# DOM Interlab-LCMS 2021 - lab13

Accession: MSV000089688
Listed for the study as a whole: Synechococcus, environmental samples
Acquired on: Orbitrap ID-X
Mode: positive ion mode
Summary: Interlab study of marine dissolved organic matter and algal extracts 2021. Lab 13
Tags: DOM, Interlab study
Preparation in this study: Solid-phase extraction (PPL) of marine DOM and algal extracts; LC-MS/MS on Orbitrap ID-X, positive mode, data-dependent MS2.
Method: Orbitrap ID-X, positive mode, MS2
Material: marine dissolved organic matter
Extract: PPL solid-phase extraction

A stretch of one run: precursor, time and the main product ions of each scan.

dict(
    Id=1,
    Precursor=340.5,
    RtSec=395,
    peakList=[
    (80.1, 156),
    (95.2, 236),
    (133.2, 108),
    (161.3, 117),
    (175.3, 284),
    (202.3, 173),
    (203.3, 267),
    (207.3, 145),
    (234.4, 133),
    (262.4, 171),
    (294.5, 562),
    (308.5, 120),
    (340.5, 999),
    (340.6, 205)
]
)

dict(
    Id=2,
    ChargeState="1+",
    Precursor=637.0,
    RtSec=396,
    peakList=[
    (87.1, 91),
    (89.1, 354),
    (95.1, 63),
    (117.2, 999),
    (133.2, 258),
    (161.2, 136),
    (173.5, 381),
    (177.3, 76),
    (293.5, 73),
    (620.0, 122),
    (636.9, 73),
    (636.9, 75),
    (637.0, 68),
    (637.0, 215)
]
)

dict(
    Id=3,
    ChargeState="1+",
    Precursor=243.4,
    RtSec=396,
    peakList=[
    (95.1, 91),
    (105.2, 93),
    (111.2, 117),
    (119.2, 128),
    (123.2, 155),
    (137.2, 101),
    (147.2, 421),
    (151.2, 437),
    (165.3, 999),
    (169.3, 368),
    (175.2, 130),
    (183.3, 275),
    (193.3, 650),
    (211.3, 719)
]
)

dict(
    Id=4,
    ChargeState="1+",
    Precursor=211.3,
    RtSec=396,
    peakList=[
    (55.1, 190),
    (83.1, 158),
    (95.1, 175),
    (105.2, 124),
    (111.2, 248),
    (119.2, 173),
    (123.2, 142),
    (147.2, 368),
    (151.2, 367),
    (165.3, 999),
    (169.3, 113),
    (183.3, 118),
    (193.3, 584),
    (211.3, 188)
]
)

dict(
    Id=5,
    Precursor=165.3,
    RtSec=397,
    peakList=[
    (55.1, 484),
    (57.1, 143),
    (67.1, 327),
    (81.1, 288),
    (83.1, 196),
    (91.1, 424),
    (95.1, 538),
    (105.2, 357),
    (109.2, 143),
    (119.2, 287),
    (123.2, 177),
    (137.2, 179),
    (147.2, 279),
    (165.3, 999)
]
)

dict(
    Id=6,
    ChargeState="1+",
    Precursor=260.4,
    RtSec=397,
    peakList=[
    (111.2, 65),
    (147.2, 193),
    (151.2, 119),
    (165.3, 558),
    (169.3, 105),
    (175.2, 80),
    (183.3, 193),
    (193.3, 427),
    (211.3, 999),
    (229.3, 60),
    (260.5, 55)
]
)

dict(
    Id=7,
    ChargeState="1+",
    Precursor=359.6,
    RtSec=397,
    peakList=[
    (133.2, 196),
    (135.2, 224),
    (149.2, 183),
    (161.3, 243),
    (164.3, 172),
    (205.3, 612),
    (265.4, 198),
    (293.4, 161),
    (297.4, 169),
    (298.5, 679),
    (311.4, 187),
    (325.5, 361),
    (343.5, 173),
    (359.6, 999)
]
)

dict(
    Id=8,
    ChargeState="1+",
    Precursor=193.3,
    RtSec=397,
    peakList=[
    (55.1, 141),
    (59.1, 133),
    (83.1, 145),
    (91.1, 196),
    (95.1, 187),
    (105.2, 254),
    (119.2, 227),
    (133.2, 143),
    (133.2, 161),
    (147.2, 404),
    (165.3, 706),
    (175.2, 172),
    (193.3, 999),
    (193.3, 141)
]
)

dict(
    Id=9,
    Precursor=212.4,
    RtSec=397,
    peakList=[
    (67.1, 64),
    (70.1, 72),
    (148.2, 68),
    (152.2, 60),
    (152.3, 112),
    (152.3, 708),
    (153.2, 60),
    (166.3, 226),
    (170.3, 999),
    (180.3, 98),
    (194.3, 122),
    (212.3, 60),
    (212.4, 60),
    (212.4, 976)
]
)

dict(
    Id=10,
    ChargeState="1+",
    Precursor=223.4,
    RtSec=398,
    peakList=[
    (81.1, 275),
    (95.1, 690),
    (109.2, 899),
    (114.1, 431),
    (123.2, 252),
    (135.2, 322),
    (142.1, 274),
    (151.2, 750),
    (163.2, 328),
    (163.3, 371),
    (165.3, 999),
    (205.3, 459),
    (223.3, 289),
    (223.4, 435)
]
)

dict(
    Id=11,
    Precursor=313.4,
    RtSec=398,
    peakList=[
    (91.1, 399),
    (147.2, 420),
    (175.2, 425),
    (189.3, 393),
    (193.3, 392),
    (207.3, 463),
    (235.3, 640),
    (253.4, 387),
    (261.4, 455),
    (279.4, 568),
    (281.4, 442),
    (282.4, 405),
    (297.4, 551),
    (313.5, 999)
]
)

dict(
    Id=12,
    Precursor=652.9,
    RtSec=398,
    peakList=[
    (125.2, 205),
    (127.2, 216),
    (151.2, 258),
    (173.5, 290),
    (173.5, 241),
    (283.4, 203),
    (609.9, 999),
    (617.8, 268),
    (617.8, 572),
    (620.8, 206),
    (634.8, 202),
    (635.8, 210),
    (635.9, 204),
    (652.9, 293)
]
)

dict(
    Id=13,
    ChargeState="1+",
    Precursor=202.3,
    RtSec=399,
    peakList=[
    (57.1, 489),
    (79.1, 81),
    (93.2, 153),
    (95.1, 80),
    (105.2, 153),
    (107.2, 333),
    (111.2, 44),
    (121.2, 216),
    (131.2, 46),
    (139.2, 44),
    (149.2, 705),
    (167.3, 999),
    (185.3, 495)
]
)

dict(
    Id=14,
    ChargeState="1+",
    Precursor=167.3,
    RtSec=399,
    peakList=[
    (57.1, 118),
    (80.1, 57),
    (81.2, 124),
    (94.2, 55),
    (96.1, 58),
    (107.2, 277),
    (108.2, 999),
    (108.2, 117),
    (125.2, 57),
    (136.2, 252),
    (138.2, 608),
    (150.2, 152),
    (152.2, 63),
    (153.2, 826)
]
)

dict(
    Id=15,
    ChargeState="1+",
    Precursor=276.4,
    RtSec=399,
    peakList=[
    (107.2, 180),
    (153.2, 86),
    (167.2, 999),
    (171.3, 40),
    (227.3, 241),
    (241.3, 172)
]
)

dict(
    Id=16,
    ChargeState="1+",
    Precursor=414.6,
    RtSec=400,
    peakList=[
    (273.4, 261),
    (301.4, 330),
    (319.4, 438),
    (333.5, 394),
    (337.5, 288),
    (347.5, 353),
    (351.5, 448),
    (361.5, 391),
    (361.5, 243),
    (365.5, 349),
    (379.5, 999),
    (379.6, 381),
    (397.5, 708),
    (414.6, 326)
]
)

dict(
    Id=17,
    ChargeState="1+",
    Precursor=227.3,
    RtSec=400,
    peakList=[
    (107.2, 905),
    (139.2, 41),
    (153.2, 327),
    (167.2, 999)
]
)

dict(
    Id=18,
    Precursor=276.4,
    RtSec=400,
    peakList=[
    (107.2, 175),
    (111.2, 53),
    (125.2, 41),
    (153.2, 81),
    (153.2, 52),
    (167.2, 999),
    (171.3, 124),
    (227.3, 215),
    (241.3, 202)
]
)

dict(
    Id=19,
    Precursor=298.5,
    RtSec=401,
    peakList=[
    (105.2, 109),
    (160.3, 118),
    (165.3, 103),
    (179.2, 108),
    (193.3, 116),
    (221.3, 143),
    (221.3, 117),
    (239.3, 123),
    (249.4, 114),
    (263.4, 174),
    (281.4, 280),
    (298.5, 294),
    (298.5, 999),
    (298.5, 151)
]
)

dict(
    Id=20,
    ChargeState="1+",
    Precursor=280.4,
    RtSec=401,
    peakList=[
    (84.2, 113),
    (202.3, 55),
    (206.3, 39),
    (220.3, 66),
    (220.3, 92),
    (248.3, 100),
    (248.4, 50),
    (262.4, 59),
    (262.4, 49),
    (280.4, 164),
    (280.4, 197),
    (280.4, 109),
    (280.5, 174),
    (280.5, 999)
]
)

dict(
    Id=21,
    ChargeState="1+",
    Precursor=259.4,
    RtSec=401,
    peakList=[
    (107.2, 337),
    (139.2, 79),
    (153.2, 129),
    (167.2, 999),
    (173.5, 53),
    (227.3, 69)
]
)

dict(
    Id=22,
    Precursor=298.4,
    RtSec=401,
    peakList=[
    (160.3, 210),
    (196.3, 193),
    (207.3, 195),
    (221.3, 258),
    (235.4, 291),
    (238.3, 315),
    (263.4, 400),
    (266.4, 270),
    (281.4, 544),
    (298.4, 224),
    (298.5, 338),
    (298.5, 773),
    (298.5, 999),
    (298.5, 333)
]
)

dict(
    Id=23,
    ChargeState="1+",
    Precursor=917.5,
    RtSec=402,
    peakList=[
    (127.1, 68),
    (133.2, 221),
    (134.2, 59),
    (142.1, 51),
    (160.6, 56),
    (173.5, 999),
    (177.3, 99),
    (184.1, 58),
    (213.3, 55),
    (256.5, 66),
    (379.6, 67),
    (499.3, 70),
    (533.1, 77),
    (901.4, 163)
]
)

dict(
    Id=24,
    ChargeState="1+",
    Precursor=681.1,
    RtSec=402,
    peakList=[
    (87.1, 104),
    (89.1, 378),
    (117.2, 999),
    (133.2, 318),
    (146.8, 82),
    (146.9, 77),
    (161.2, 116),
    (173.5, 72),
    (177.3, 119),
    (495.8, 71),
    (664.0, 135),
    (665.0, 93),
    (681.0, 178),
    (681.1, 170)
]
)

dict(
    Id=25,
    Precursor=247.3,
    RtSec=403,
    peakList=[
    (109.2, 285),
    (110.2, 282),
    (136.2, 198),
    (148.3, 198),
    (159.3, 168),
    (170.3, 302),
    (173.3, 169),
    (176.3, 557),
    (187.3, 199),
    (187.3, 191),
    (194.3, 368),
    (247.4, 999),
    (247.4, 248),
    (247.4, 244)
]
)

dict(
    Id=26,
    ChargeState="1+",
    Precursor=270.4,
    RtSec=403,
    peakList=[
    (136.2, 194),
    (152.3, 47),
    (154.2, 107),
    (164.2, 41),
    (173.5, 46),
    (180.3, 259),
    (193.3, 42),
    (196.3, 999),
    (210.3, 235),
    (238.3, 175),
    (270.4, 286)
]
)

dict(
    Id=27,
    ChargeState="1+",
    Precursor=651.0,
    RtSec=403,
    peakList=[
    (87.1, 508),
    (89.1, 200),
    (103.1, 469),
    (117.2, 999),
    (133.2, 161),
    (161.2, 86),
    (173.5, 384),
    (177.3, 71),
    (632.9, 191),
    (633.9, 67),
    (634.0, 111),
    (650.9, 118),
    (650.9, 70),
    (651.0, 307)
]
)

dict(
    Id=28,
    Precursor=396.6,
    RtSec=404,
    peakList=[
    (301.4, 447),
    (315.4, 489),
    (319.4, 482),
    (333.5, 590),
    (343.5, 391),
    (347.5, 484),
    (361.5, 960),
    (361.5, 798),
    (364.5, 416),
    (379.5, 999),
    (379.6, 703),
    (396.6, 986),
    (396.6, 439),
    (396.6, 580)
]
)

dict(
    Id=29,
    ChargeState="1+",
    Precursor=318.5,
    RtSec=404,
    peakList=[
    (59.1, 84),
    (82.1, 57),
    (96.2, 45),
    (101.2, 453),
    (114.2, 999),
    (196.3, 469),
    (197.3, 54),
    (200.3, 178),
    (232.4, 53),
    (300.5, 175),
    (318.5, 297),
    (318.5, 70),
    (318.5, 122),
    (318.6, 705)
]
)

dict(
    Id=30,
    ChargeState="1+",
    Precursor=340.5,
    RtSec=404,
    peakList=[
    (263.4, 312),
    (277.4, 388),
    (280.4, 336),
    (287.4, 334),
    (290.4, 331),
    (305.4, 868),
    (308.4, 847),
    (322.4, 394),
    (323.4, 360),
    (323.5, 999),
    (340.5, 519),
    (340.5, 893),
    (340.6, 829),
    (340.6, 319)
]
)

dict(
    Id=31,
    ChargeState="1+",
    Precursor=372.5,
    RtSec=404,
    peakList=[
    (259.4, 204),
    (277.4, 292),
    (295.4, 241),
    (305.4, 237),
    (309.4, 302),
    (319.4, 206),
    (319.5, 212),
    (323.4, 298),
    (337.5, 548),
    (337.5, 263),
    (355.5, 484),
    (372.5, 361),
    (372.6, 546),
    (372.6, 999)
]
)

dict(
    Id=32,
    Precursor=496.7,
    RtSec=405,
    peakList=[
    (415.6, 331),
    (429.6, 296),
    (433.6, 321),
    (443.6, 569),
    (447.6, 390),
    (461.6, 546),
    (461.6, 999),
    (461.7, 328),
    (479.6, 561),
    (479.7, 815),
    (480.6, 337),
    (496.7, 333),
    (496.7, 640),
    (496.7, 315)
]
)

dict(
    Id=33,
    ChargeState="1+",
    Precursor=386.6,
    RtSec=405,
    peakList=[
    (231.3, 313),
    (245.4, 361),
    (263.4, 306),
    (273.4, 331),
    (291.4, 508),
    (305.4, 546),
    (319.4, 455),
    (323.5, 356),
    (333.5, 486),
    (337.5, 438),
    (351.5, 999),
    (369.5, 316),
    (369.5, 700),
    (386.6, 795)
]
)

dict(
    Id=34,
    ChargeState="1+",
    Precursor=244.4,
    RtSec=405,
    peakList=[
    (121.2, 66),
    (145.2, 119),
    (149.2, 105),
    (152.3, 88),
    (163.3, 183),
    (170.3, 171),
    (173.3, 45),
    (181.3, 70),
    (191.3, 296),
    (209.3, 999),
    (212.4, 43),
    (227.4, 310),
    (244.4, 56),
    (244.4, 45)
]
)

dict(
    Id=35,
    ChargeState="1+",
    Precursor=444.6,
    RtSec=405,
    peakList=[
    (333.5, 369),
    (351.5, 308),
    (351.5, 394),
    (361.5, 335),
    (365.5, 374),
    (365.5, 356),
    (375.5, 255),
    (379.5, 621),
    (383.5, 308),
    (393.5, 594),
    (397.5, 311),
    (411.5, 426),
    (411.6, 999),
    (429.6, 343)
]
)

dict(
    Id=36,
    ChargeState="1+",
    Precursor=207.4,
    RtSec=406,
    peakList=[
    (55.1, 269),
    (57.1, 544),
    (83.2, 75),
    (89.1, 999),
    (101.2, 74),
    (133.2, 143),
    (149.2, 81),
    (151.2, 102)
]
)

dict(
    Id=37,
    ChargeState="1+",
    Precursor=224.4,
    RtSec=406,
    peakList=[
    (55.1, 170),
    (57.1, 307),
    (83.2, 60),
    (89.1, 999),
    (93.2, 46),
    (101.2, 108),
    (114.1, 66),
    (133.2, 289),
    (145.3, 119),
    (151.2, 368),
    (207.4, 411),
    (224.4, 97)
]
)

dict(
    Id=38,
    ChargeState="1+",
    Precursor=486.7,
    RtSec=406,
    peakList=[
    (187.3, 386),
    (345.5, 323),
    (373.5, 419),
    (391.5, 455),
    (405.6, 449),
    (419.5, 616),
    (423.6, 327),
    (433.6, 464),
    (433.6, 506),
    (437.6, 445),
    (451.6, 999),
    (451.6, 487),
    (452.6, 389),
    (469.6, 500)
]
)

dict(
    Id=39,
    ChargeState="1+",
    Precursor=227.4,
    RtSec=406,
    peakList=[
    (91.1, 94),
    (93.2, 108),
    (99.1, 98),
    (107.2, 130),
    (121.2, 203),
    (145.2, 267),
    (149.2, 293),
    (163.3, 355),
    (167.3, 95),
    (173.3, 110),
    (181.3, 123),
    (191.3, 471),
    (209.3, 999),
    (227.4, 109)
]
)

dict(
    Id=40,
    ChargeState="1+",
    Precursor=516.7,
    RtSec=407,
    peakList=[
    (403.5, 482),
    (421.6, 410),
    (431.6, 358),
    (435.6, 405),
    (445.6, 338),
    (449.6, 599),
    (463.6, 623),
    (463.7, 447),
    (464.6, 340),
    (467.6, 401),
    (481.6, 999),
    (481.7, 465),
    (482.7, 450),
    (516.8, 353)
]
)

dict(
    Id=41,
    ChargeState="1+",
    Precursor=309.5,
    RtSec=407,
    peakList=[
    (59.1, 999),
    (117.2, 157),
    (235.3, 47),
    (278.4, 42),
    (309.5, 172)
]
)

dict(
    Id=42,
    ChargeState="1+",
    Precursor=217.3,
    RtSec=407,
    peakList=[
    (55.1, 57),
    (97.2, 768),
    (111.2, 337),
    (125.2, 999),
    (143.2, 127),
    (153.2, 620),
    (157.2, 130),
    (157.3, 43),
    (185.3, 90),
    (217.3, 51),
    (217.4, 52)
]
)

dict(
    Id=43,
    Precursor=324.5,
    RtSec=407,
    peakList=[
    (115.2, 91),
    (128.2, 622),
    (219.3, 93),
    (247.3, 119),
    (264.4, 106),
    (289.4, 95),
    (292.4, 164),
    (306.4, 120),
    (307.4, 119),
    (307.5, 143),
    (324.5, 185),
    (324.5, 101),
    (324.5, 223),
    (324.6, 999)
]
)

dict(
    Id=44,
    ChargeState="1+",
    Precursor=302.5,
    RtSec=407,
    peakList=[
    (207.3, 39),
    (208.3, 142),
    (226.3, 37),
    (239.4, 26),
    (248.3, 44),
    (253.4, 31),
    (266.4, 108),
    (267.4, 43),
    (267.4, 32),
    (270.4, 41),
    (285.4, 38),
    (302.5, 37),
    (302.5, 999),
    (302.5, 76)
]
)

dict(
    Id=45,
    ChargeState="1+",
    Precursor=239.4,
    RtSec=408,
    peakList=[
    (95.1, 999),
    (107.2, 380),
    (119.2, 382),
    (121.2, 405),
    (149.2, 874),
    (161.3, 665),
    (165.3, 402),
    (179.2, 466),
    (179.3, 450),
    (189.3, 483),
    (193.3, 417),
    (207.3, 722),
    (221.3, 678),
    (239.4, 420)
]
)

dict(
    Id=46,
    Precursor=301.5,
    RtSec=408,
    peakList=[
    (163.2, 129),
    (185.3, 133),
    (191.3, 132),
    (194.2, 135),
    (208.3, 599),
    (241.4, 145),
    (248.3, 358),
    (266.4, 999),
    (267.4, 214),
    (269.4, 137),
    (270.4, 190),
    (301.4, 337),
    (301.5, 729),
    (301.5, 524)
]
)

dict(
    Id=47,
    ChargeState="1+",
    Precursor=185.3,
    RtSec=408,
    peakList=[
    (55.1, 171),
    (79.1, 69),
    (83.1, 72),
    (97.2, 992),
    (111.2, 373),
    (125.2, 999),
    (143.2, 180),
    (153.2, 338),
    (157.2, 51)
]
)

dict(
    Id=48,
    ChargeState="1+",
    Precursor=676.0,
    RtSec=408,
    peakList=[
    (173.5, 37),
    (176.3, 109),
    (206.3, 26),
    (234.3, 11),
    (354.5, 37),
    (601.9, 217),
    (602.9, 87),
    (658.1, 11),
    (676.0, 999),
    (676.1, 29)
]
)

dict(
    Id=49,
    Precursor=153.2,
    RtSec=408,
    peakList=[
    (55.1, 434),
    (55.1, 54),
    (79.1, 238),
    (83.1, 92),
    (93.2, 45),
    (95.1, 59),
    (97.2, 651),
    (125.2, 999),
    (125.2, 71),
    (143.2, 271),
    (153.2, 158),
    (153.2, 167)
]
)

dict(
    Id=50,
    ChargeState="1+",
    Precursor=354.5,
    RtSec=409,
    peakList=[
    (80.1, 125),
    (88.1, 249),
    (95.2, 176),
    (161.3, 63),
    (166.3, 82),
    (175.3, 87),
    (202.3, 150),
    (203.3, 79),
    (230.3, 66),
    (234.4, 115),
    (262.4, 166),
    (294.5, 588),
    (295.5, 72),
    (354.5, 999)
]
)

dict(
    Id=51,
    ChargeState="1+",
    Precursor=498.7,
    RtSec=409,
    peakList=[
    (173.5, 359),
    (403.5, 450),
    (417.6, 392),
    (431.6, 456),
    (435.6, 416),
    (445.6, 605),
    (445.6, 488),
    (449.6, 424),
    (463.6, 999),
    (463.7, 951),
    (464.6, 486),
    (481.6, 687),
    (481.7, 425),
    (498.7, 392)
]
)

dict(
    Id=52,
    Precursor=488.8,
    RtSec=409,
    peakList=[
    (89.1, 40),
    (117.2, 999),
    (118.2, 71),
    (161.2, 107),
    (393.5, 44),
    (421.5, 42),
    (421.6, 56),
    (425.6, 44),
    (435.6, 53),
    (453.6, 63),
    (453.6, 75),
    (454.6, 42),
    (454.6, 54),
    (488.8, 203)
]
)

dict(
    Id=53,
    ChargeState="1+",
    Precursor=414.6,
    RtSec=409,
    peakList=[
    (273.4, 307),
    (301.4, 282),
    (319.4, 449),
    (333.5, 427),
    (337.5, 380),
    (347.5, 457),
    (351.5, 497),
    (361.5, 394),
    (361.5, 265),
    (365.5, 463),
    (379.5, 999),
    (379.6, 463),
    (397.5, 804),
    (414.6, 301)
]
)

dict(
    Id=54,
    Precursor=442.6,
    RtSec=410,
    peakList=[
    (347.5, 476),
    (361.5, 413),
    (375.5, 365),
    (379.5, 463),
    (389.5, 542),
    (393.5, 510),
    (407.5, 999),
    (425.6, 733),
    (442.6, 473)
]
)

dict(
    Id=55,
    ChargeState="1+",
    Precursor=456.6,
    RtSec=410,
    peakList=[
    (315.4, 259),
    (343.5, 311),
    (361.5, 414),
    (375.5, 493),
    (389.5, 387),
    (393.5, 420),
    (403.5, 443),
    (403.6, 314),
    (407.5, 492),
    (421.6, 999),
    (421.6, 458),
    (439.6, 643),
    (439.6, 292),
    (456.6, 380)
]
)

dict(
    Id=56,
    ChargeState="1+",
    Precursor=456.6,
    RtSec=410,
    peakList=[
    (345.5, 328),
    (363.5, 369),
    (373.5, 243),
    (377.5, 238),
    (377.5, 374),
    (391.5, 416),
    (395.6, 323),
    (405.6, 557),
    (409.5, 237),
    (409.6, 375),
    (423.5, 366),
    (423.6, 999),
    (424.6, 234),
    (441.6, 524)
]
)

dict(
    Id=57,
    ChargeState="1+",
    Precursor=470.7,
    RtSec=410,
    peakList=[
    (345.5, 302),
    (359.5, 334),
    (377.5, 385),
    (377.5, 327),
    (391.5, 363),
    (405.5, 392),
    (405.6, 467),
    (419.5, 377),
    (419.6, 629),
    (423.5, 447),
    (437.6, 782),
    (437.6, 999),
    (455.6, 419),
    (455.6, 399)
]
)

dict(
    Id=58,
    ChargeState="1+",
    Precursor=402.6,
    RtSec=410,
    peakList=[
    (86.2, 683),
    (229.4, 724),
    (257.4, 685),
    (261.4, 325),
    (289.4, 387),
    (307.4, 521),
    (321.5, 361),
    (335.4, 446),
    (339.5, 443),
    (349.5, 354),
    (353.5, 500),
    (367.5, 888),
    (385.5, 572),
    (402.7, 999)
]
)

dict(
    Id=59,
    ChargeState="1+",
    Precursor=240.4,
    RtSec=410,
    peakList=[
    (95.2, 143),
    (109.2, 130),
    (119.2, 88),
    (121.2, 151),
    (123.2, 626),
    (137.2, 262),
    (139.2, 62),
    (163.3, 274),
    (165.3, 999),
    (177.3, 68),
    (181.3, 664),
    (205.3, 384),
    (223.4, 891),
    (240.4, 82)
]
)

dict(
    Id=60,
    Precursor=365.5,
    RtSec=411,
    peakList=[
    (245.4, 513),
    (287.4, 552),
    (306.4, 588),
    (331.4, 503),
    (331.5, 720),
    (333.5, 579),
    (334.5, 875),
    (347.5, 624),
    (348.5, 883),
    (349.5, 952),
    (349.5, 999),
    (365.5, 860),
    (365.5, 607),
    (365.6, 725)
]
)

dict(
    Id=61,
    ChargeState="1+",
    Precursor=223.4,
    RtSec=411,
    peakList=[
    (95.1, 310),
    (95.2, 358),
    (114.1, 270),
    (121.2, 347),
    (123.2, 965),
    (137.2, 297),
    (163.3, 692),
    (165.3, 811),
    (180.3, 334),
    (181.3, 521),
    (205.3, 494),
    (223.4, 448),
    (223.4, 258),
    (223.4, 999)
]
)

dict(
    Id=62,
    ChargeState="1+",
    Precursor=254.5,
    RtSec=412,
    peakList=[
    (69.1, 999),
    (101.2, 979),
    (118.2, 601),
    (162.3, 188),
    (177.3, 238),
    (186.3, 556),
    (195.3, 246),
    (198.3, 259),
    (222.3, 488),
    (236.4, 565),
    (237.3, 220),
    (254.4, 395),
    (254.4, 175),
    (254.5, 872)
]
)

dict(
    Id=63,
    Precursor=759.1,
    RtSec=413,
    peakList=[
    (128.0, 101),
    (171.2, 91),
    (173.5, 205),
    (173.5, 999),
    (183.5, 96),
    (210.3, 90),
    (400.2, 102),
    (407.5, 121),
    (471.4, 100),
    (497.4, 107),
    (525.3, 118),
    (700.0, 120),
    (710.8, 126),
    (759.1, 325)
]
)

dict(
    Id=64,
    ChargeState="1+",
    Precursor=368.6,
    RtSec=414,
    peakList=[
    (94.2, 86),
    (95.2, 187),
    (102.2, 195),
    (201.3, 90),
    (248.4, 78),
    (291.4, 83),
    (305.4, 97),
    (308.5, 935),
    (309.5, 128),
    (319.4, 100),
    (333.5, 161),
    (351.5, 225),
    (368.5, 110),
    (368.6, 999)
]
)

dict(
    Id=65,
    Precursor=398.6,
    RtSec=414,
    peakList=[
    (303.4, 416),
    (317.5, 417),
    (321.5, 364),
    (331.4, 334),
    (335.5, 440),
    (345.5, 364),
    (349.5, 447),
    (363.5, 939),
    (366.5, 291),
    (380.6, 301),
    (381.5, 999),
    (398.6, 320),
    (398.6, 288),
    (398.7, 833)
]
)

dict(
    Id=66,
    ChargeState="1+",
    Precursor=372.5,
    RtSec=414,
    peakList=[
    (231.3, 83),
    (259.4, 84),
    (277.4, 120),
    (291.4, 100),
    (295.4, 106),
    (305.4, 95),
    (309.4, 104),
    (319.4, 87),
    (323.4, 134),
    (337.5, 207),
    (337.5, 115),
    (355.5, 170),
    (372.6, 198),
    (372.6, 999)
]
)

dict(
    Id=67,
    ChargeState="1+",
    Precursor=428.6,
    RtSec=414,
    peakList=[
    (317.5, 280),
    (335.4, 512),
    (349.5, 316),
    (353.5, 293),
    (363.5, 484),
    (363.5, 279),
    (367.5, 478),
    (377.5, 283),
    (377.5, 414),
    (381.5, 523),
    (395.5, 999),
    (395.6, 676),
    (413.6, 569),
    (413.6, 280)
]
)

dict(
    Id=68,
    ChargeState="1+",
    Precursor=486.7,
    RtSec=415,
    peakList=[
    (373.5, 396),
    (391.5, 448),
    (405.6, 447),
    (419.5, 567),
    (419.6, 312),
    (423.6, 322),
    (433.6, 570),
    (433.6, 562),
    (437.6, 488),
    (451.6, 999),
    (451.6, 690),
    (452.6, 353),
    (469.6, 490),
    (469.7, 294)
]
)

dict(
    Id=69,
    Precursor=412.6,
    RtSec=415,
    peakList=[
    (317.5, 334),
    (331.5, 381),
    (335.4, 286),
    (345.5, 323),
    (349.5, 327),
    (359.5, 485),
    (363.5, 339),
    (363.5, 324),
    (377.5, 513),
    (377.5, 999),
    (395.5, 588),
    (395.6, 891),
    (412.6, 431),
    (412.6, 346)
]
)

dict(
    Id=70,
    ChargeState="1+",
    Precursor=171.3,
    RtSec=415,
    peakList=[
    (55.1, 262),
    (72.1, 879),
    (83.2, 234),
    (89.2, 651),
    (171.3, 999)
]
)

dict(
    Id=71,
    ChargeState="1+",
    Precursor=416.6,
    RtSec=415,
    peakList=[
    (137.2, 266),
    (155.2, 679),
    (195.3, 242),
    (227.3, 227),
    (245.3, 999),
    (321.5, 211),
    (349.5, 235),
    (353.5, 170),
    (363.5, 286),
    (367.5, 215),
    (381.5, 182),
    (381.5, 521),
    (399.6, 379),
    (416.7, 330)
]
)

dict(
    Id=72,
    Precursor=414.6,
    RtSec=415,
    peakList=[
    (301.4, 308),
    (319.4, 560),
    (333.5, 397),
    (337.5, 293),
    (347.5, 421),
    (351.5, 430),
    (361.5, 380),
    (361.5, 281),
    (365.5, 446),
    (379.5, 999),
    (379.6, 412),
    (397.5, 716),
    (414.7, 423),
    (414.7, 308)
]
)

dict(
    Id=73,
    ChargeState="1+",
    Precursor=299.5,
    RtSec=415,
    peakList=[
    (86.1, 373),
    (95.2, 486),
    (123.2, 210),
    (126.3, 150),
    (139.2, 296),
    (168.3, 731),
    (173.5, 205),
    (196.3, 999),
    (207.3, 134),
    (221.3, 118),
    (265.4, 137),
    (267.4, 592),
    (283.4, 162),
    (299.5, 272)
]
)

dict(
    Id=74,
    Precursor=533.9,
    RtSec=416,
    peakList=[
    (87.1, 128),
    (89.1, 469),
    (117.2, 999),
    (118.2, 262),
    (133.2, 445),
    (173.5, 118),
    (177.3, 191),
    (439.6, 92),
    (453.6, 92),
    (467.6, 145),
    (517.7, 113),
    (533.7, 213),
    (533.8, 206),
    (533.8, 255)
]
)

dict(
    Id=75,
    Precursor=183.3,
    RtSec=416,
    peakList=[
    (67.1, 59),
    (81.2, 74),
    (95.2, 160),
    (105.2, 127),
    (109.2, 138),
    (123.2, 999),
    (133.2, 49),
    (141.2, 44),
    (142.3, 64),
    (151.2, 153),
    (165.3, 51),
    (183.3, 262)
]
)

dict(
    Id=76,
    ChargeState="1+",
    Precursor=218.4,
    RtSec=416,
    peakList=[
    (81.2, 114),
    (95.2, 219),
    (105.2, 97),
    (109.2, 74),
    (123.2, 825),
    (141.2, 130),
    (151.2, 537),
    (155.3, 282),
    (165.3, 68),
    (169.3, 148),
    (183.3, 999),
    (201.3, 243),
    (218.4, 82),
    (218.4, 112)
]
)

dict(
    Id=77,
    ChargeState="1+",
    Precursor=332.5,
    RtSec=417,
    peakList=[
    (101.2, 178),
    (109.2, 195),
    (111.2, 275),
    (167.3, 320),
    (169.3, 630),
    (191.3, 228),
    (209.3, 200),
    (219.3, 185),
    (237.3, 221),
    (255.4, 317),
    (297.4, 189),
    (315.5, 194),
    (332.6, 999),
    (332.6, 197)
]
)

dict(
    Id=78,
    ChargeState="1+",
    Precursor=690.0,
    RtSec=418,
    peakList=[
    (173.5, 114),
    (190.3, 87),
    (203.3, 11),
    (220.4, 84),
    (224.3, 12),
    (224.8, 11),
    (248.4, 65),
    (339.5, 12),
    (616.0, 168),
    (617.0, 65),
    (655.9, 17),
    (689.9, 13),
    (690.0, 37),
    (690.0, 999)
]
)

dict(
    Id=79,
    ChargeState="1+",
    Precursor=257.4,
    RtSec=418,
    peakList=[
    (55.1, 201),
    (93.2, 345),
    (109.2, 193),
    (121.2, 767),
    (137.2, 621),
    (147.2, 333),
    (149.2, 267),
    (165.2, 822),
    (179.2, 365),
    (179.3, 341),
    (193.2, 999),
    (193.3, 204),
    (207.3, 373),
    (225.3, 789)
]
)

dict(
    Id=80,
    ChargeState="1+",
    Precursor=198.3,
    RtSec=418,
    peakList=[
    (55.1, 77),
    (69.1, 97),
    (93.2, 70),
    (109.2, 96),
    (110.2, 117),
    (116.1, 79),
    (138.2, 108),
    (138.2, 77),
    (152.3, 326),
    (166.3, 60),
    (173.5, 64),
    (180.3, 64),
    (180.3, 771),
    (198.3, 999)
]
)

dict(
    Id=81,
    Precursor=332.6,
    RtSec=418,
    peakList=[
    (109.2, 259),
    (111.2, 351),
    (149.2, 262),
    (167.3, 445),
    (169.3, 722),
    (191.3, 291),
    (219.3, 267),
    (237.3, 312),
    (255.4, 352),
    (269.4, 226),
    (297.4, 268),
    (315.5, 244),
    (332.6, 999),
    (332.6, 322)
]
)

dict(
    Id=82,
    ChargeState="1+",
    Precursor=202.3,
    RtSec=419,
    peakList=[
    (55.1, 366),
    (67.1, 92),
    (79.1, 105),
    (81.2, 78),
    (83.2, 232),
    (93.2, 66),
    (97.2, 465),
    (107.2, 332),
    (124.2, 121),
    (125.2, 460),
    (135.2, 198),
    (142.3, 146),
    (153.2, 164),
    (170.3, 999)
]
)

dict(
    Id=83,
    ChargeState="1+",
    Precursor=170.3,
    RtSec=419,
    peakList=[
    (55.1, 999),
    (57.1, 231),
    (67.1, 203),
    (79.1, 411),
    (81.2, 159),
    (83.2, 564),
    (97.2, 542),
    (107.2, 518),
    (124.2, 318),
    (125.2, 487),
    (135.2, 217),
    (142.3, 244),
    (152.3, 172),
    (170.3, 401)
]
)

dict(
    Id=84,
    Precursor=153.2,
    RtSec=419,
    peakList=[
    (55.1, 134),
    (55.1, 277),
    (67.1, 122),
    (79.1, 753),
    (81.2, 282),
    (91.1, 140),
    (93.2, 237),
    (95.1, 131),
    (107.2, 676),
    (111.2, 162),
    (125.2, 184),
    (125.2, 679),
    (135.2, 277),
    (153.2, 999)
]
)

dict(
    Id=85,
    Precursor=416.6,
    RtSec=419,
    peakList=[
    (111.2, 123),
    (137.2, 197),
    (155.2, 500),
    (167.2, 123),
    (195.3, 248),
    (213.3, 155),
    (227.3, 209),
    (245.3, 999),
    (246.3, 87),
    (349.5, 89),
    (367.5, 96),
    (381.5, 210),
    (399.6, 159),
    (416.7, 125)
]
)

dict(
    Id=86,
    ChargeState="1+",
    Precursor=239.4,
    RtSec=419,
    peakList=[
    (109.2, 499),
    (111.2, 636),
    (119.2, 431),
    (121.2, 775),
    (133.2, 458),
    (137.2, 541),
    (161.3, 449),
    (175.3, 872),
    (179.2, 420),
    (179.3, 747),
    (193.3, 999),
    (203.3, 779),
    (221.3, 819),
    (239.4, 682)
]
)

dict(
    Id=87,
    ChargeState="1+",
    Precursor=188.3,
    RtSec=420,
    peakList=[
    (55.1, 381),
    (57.1, 90),
    (67.1, 90),
    (79.1, 174),
    (83.2, 281),
    (97.2, 377),
    (107.2, 354),
    (124.2, 176),
    (125.2, 370),
    (135.2, 197),
    (142.3, 255),
    (152.3, 202),
    (153.2, 211),
    (170.3, 999)
]
)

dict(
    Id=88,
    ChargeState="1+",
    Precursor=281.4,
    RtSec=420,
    peakList=[
    (109.2, 381),
    (111.2, 999),
    (161.3, 390),
    (175.3, 380),
    (189.3, 390),
    (203.3, 791),
    (217.3, 377),
    (221.3, 445),
    (221.3, 456),
    (235.4, 597),
    (245.4, 337),
    (249.4, 400),
    (263.4, 703),
    (281.4, 586)
]
)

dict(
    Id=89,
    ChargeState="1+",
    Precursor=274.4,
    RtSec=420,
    peakList=[
    (111.2, 183),
    (112.2, 268),
    (114.2, 221),
    (175.3, 177),
    (179.3, 325),
    (193.3, 249),
    (203.3, 192),
    (207.3, 235),
    (221.3, 220),
    (239.4, 525),
    (242.4, 222),
    (274.4, 197),
    (274.5, 999),
    (274.5, 369)
]
)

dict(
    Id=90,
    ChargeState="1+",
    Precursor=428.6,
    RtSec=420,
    peakList=[
    (315.4, 319),
    (333.5, 364),
    (347.5, 346),
    (351.5, 296),
    (361.5, 478),
    (365.5, 442),
    (375.5, 491),
    (379.5, 389),
    (393.5, 288),
    (393.5, 999),
    (393.6, 260),
    (411.5, 278),
    (411.6, 739),
    (428.6, 313)
]
)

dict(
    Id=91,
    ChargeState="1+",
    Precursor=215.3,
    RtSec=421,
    peakList=[
    (79.1, 563),
    (95.2, 181),
    (99.1, 637),
    (105.2, 195),
    (109.2, 224),
    (119.2, 413),
    (123.2, 328),
    (133.2, 700),
    (137.2, 810),
    (151.2, 202),
    (151.3, 664),
    (165.3, 999),
    (179.3, 458),
    (183.3, 162)
]
)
